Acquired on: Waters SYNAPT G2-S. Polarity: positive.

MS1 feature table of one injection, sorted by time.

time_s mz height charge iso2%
180 173.868 1.5e2 - -
180 199.179 1.3e2 - -
180 101.940 1.2e2 - -
180 159.967 1.1e2 - -
180 222.957 6.6e1 - -
181 195.914 2.7e2 - -
181 624.633 1.7e2 - -
181 130.966 1.5e2 - -
182 193.906 2.0e2 - -
182 150.915 1.5e2 - -
182 86.018 1.4e2 - -
183 168.953 1.5e2 - -
183 127.956 1.1e2 - -
184 137.963 3.7e2 - -
184 184.994 2.8e2 - -
184 161.012 2.4e2 - -
184 154.983 1.8e2 - -
184 141.001 1.7e2 - -
184 296.901 1.3e2 - -
184 140.070 6.0e1 - -
185 183.111 2.8e2 - -
185 184.992 1.8e2 - -
185 152.055 1.5e2 - -
185 194.935 1.4e2 - -
185 298.838 1.0e2 - -
185 272.878 6.9e1 - -
186 131.951 2.1e2 - -
186 309.848 1.4e2 - -
187 122.059 1.8e2 - -
187 179.926 1.7e2 - -
187 56.942 1.0e2 - -
187 319.956 1.0e2 - -
187 92.966 9.8e1 - -
187 139.989 3.5e2 - -
187 229.858 1.0e2 - -
187 250.120 1.0e2 - -
188 219.936 2.0e2 - -
188 223.906 1.5e2 - -
190 111.968 2.7e2 - -
190 142.966 2.4e2 - -
190 290.857 7.7e1 - -
191 280.873 1.8e2 - -
191 153.911 1.2e2 - -
192 192.946 3.0e2 - -
192 141.003 2.0e2 - -
192 201.864 1.7e2 - -
192 114.972 1.4e2 - -
192 126.973 1.4e2 - -
192 243.883 1.3e2 - -
192 195.948 1.2e2 - -
192 181.108 1.0e2 - -
192 134.943 2.1e2 - -
192 116.975 2.0e2 - -
192 307.860 1.5e2 - -
192 245.879 9.5e1 - -
193 114.983 1.6e2 - -
193 177.127 1.4e2 - -
193 156.889 1.2e2 - -
193 219.056 1.0e2 - -
193 88.013 1.0e2 - -
193 101.964 1.9e2 - -
193 168.955 1.3e2 - -
193 112.956 1.3e2 - -
193 185.894 1.1e2 - -
194 182.962 4.3e2 - -
194 214.917 2.4e2 - -
194 184.885 2.3e2 - -
194 175.919 1.9e2 - -
194 189.934 1.0e2 - -
194 70.941 8.3e1 - -
194 242.888 7.7e1 - -
194 187.125 7.1e1 - -
195 138.972 2.1e2 - -
195 140.965 2.0e2 - -
195 209.981 9.8e1 - -
195 279.860 8.9e1 - -
195 98.971 3.1e2 - -
195 210.931 9.8e1 - -
195 122.062 9.5e1 - -
196 268.910 4.6e2 - -
196 183.113 2.7e2 - -
196 112.970 1.4e2 - -
196 261.906 9.7e1 - -
197 428.035 2.2e2 - -
197 161.095 1.6e2 - -
197 168.012 1.0e2 - -
198 193.931 4.4e2 - -
198 280.098 2.6e2 - -
198 126.972 2.3e2 - -
198 301.072 2.2e2 - -
198 125.985 2.0e2 - -
198 190.935 1.9e2 - -
198 150.914 1.5e2 - -
198 179.916 1.4e2 - -
198 236.936 1.2e2 - -
198 341.839 9.9e1 - -
198 191.917 9.3e1 - -
199 142.962 3.1e2 - -
199 213.888 2.7e2 - -
199 131.929 2.5e2 - -
199 158.962 1.7e2 - -
199 217.857 1.7e2 - -
199 172.976 1.5e2 - -
199 152.979 1.5e2 - -
199 190.942 1.3e2 - -
199 127.956 1.2e2 - -
199 156.042 2.6e2 - -
199 268.905 2.4e2 - -
199 161.010 1.4e2 - -
199 155.975 1.2e2 - -
199 114.985 9.1e1 - -
199 285.877 5.9e1 - -
200 136.061 3.0e2 - -
200 171.149 2.1e2 - -
200 179.063 1.4e2 - -
200 144.981 1.2e2 - -
200 229.141 1.0e2 - -
201 95.973 3.8e2 - -
201 143.958 1.4e2 - -
203 103.956 1.4e2 - -
203 78.985 1.1e2 - -
203 109.969 1.0e2 - -
204 126.970 2.6e2 - -
204 134.941 1.9e2 - -
204 194.933 1.8e2 - -
204 154.983 1.5e2 - -
204 262.859 1.3e2 - -
204 347.816 1.3e2 - -
204 152.057 1.2e2 - -
204 90.977 6.1e1 - -
205 98.985 9.9e1 - -
205 140.962 1.4e2 - -
205 201.865 1.0e2 - -
205 102.954 8.5e1 - -
205 167.916 8.3e1 - -
205 186.940 6.6e1 - -
206 151.922 2.6e2 - -
206 160.965 1.5e2 - -
206 191.146 1.1e2 - -
207 173.078 3.2e2 - -
207 142.965 1.2e2 - -
207 140.068 1.1e2 - -
208 127.979 4.2e2 - -
208 98.973 1.7e2 - -
209 319.951 2.8e2 - -
209 240.888 1.4e2 - -
209 130.008 1.3e2 - -
209 191.940 4.6e2 - -
209 279.861 1.9e2 - -
209 194.938 1.5e2 - -
210 99.969 3.5e2 - -
210 70.942 1.9e2 - -
210 101.965 1.9e2 - -
210 268.907 1.9e2 - -
210 132.003 1.3e2 - -
210 219.897 1.2e2 - -
210 179.927 1.1e2 - -
210 131.081 9.6e1 - -
210 140.093 9.4e1 - -
210 256.890 9.1e1 - -
211 94.965 2.3e2 - -
211 276.912 1.2e2 - -
212 191.142 2.3e2 - -
212 218.866 1.9e2 - -
212 78.985 1.5e2 - -
212 152.980 8.3e1 - -
212 112.968 6.9e1 - -
213 392.819 1.6e2 - -
213 281.099 1.4e2 - -
214 100.932 2.6e2 - -
214 233.913 8.5e1 - -
216 111.968 3.2e2 - -
216 127.956 1.0e2 - -
216 190.939 9.7e1 - -
216 141.935 8.8e1 - -
217 230.890 5.4e2 - -
217 262.856 1.5e2 - -
217 179.917 8.5e1 - -
217 236.937 6.6e1 - -
217 109.969 1.9e2 - -
217 153.911 1.3e2 - -
218 124.957 2.2e2 - -
218 176.983 2.1e2 - -
218 138.963 2.0e2 - -
218 202.895 1.8e2 - -
218 277.874 8.9e1 - -
219 209.928 3.5e2 - -
219 192.948 3.3e2 - -
219 171.149 2.7e2 - -
219 102.012 2.7e2 - -
219 184.887 2.4e2 - -
219 161.013 1.9e2 - -
219 200.146 1.1e2 - -
220 140.965 2.4e2 - -
220 149.023 2.1e2 - -
220 161.097 8.1e1 - -
220 263.861 7.6e1 - -
220 133.927 6.1e1 - -
220 126.971 4.1e2 - -
220 141.983 3.4e2 - -
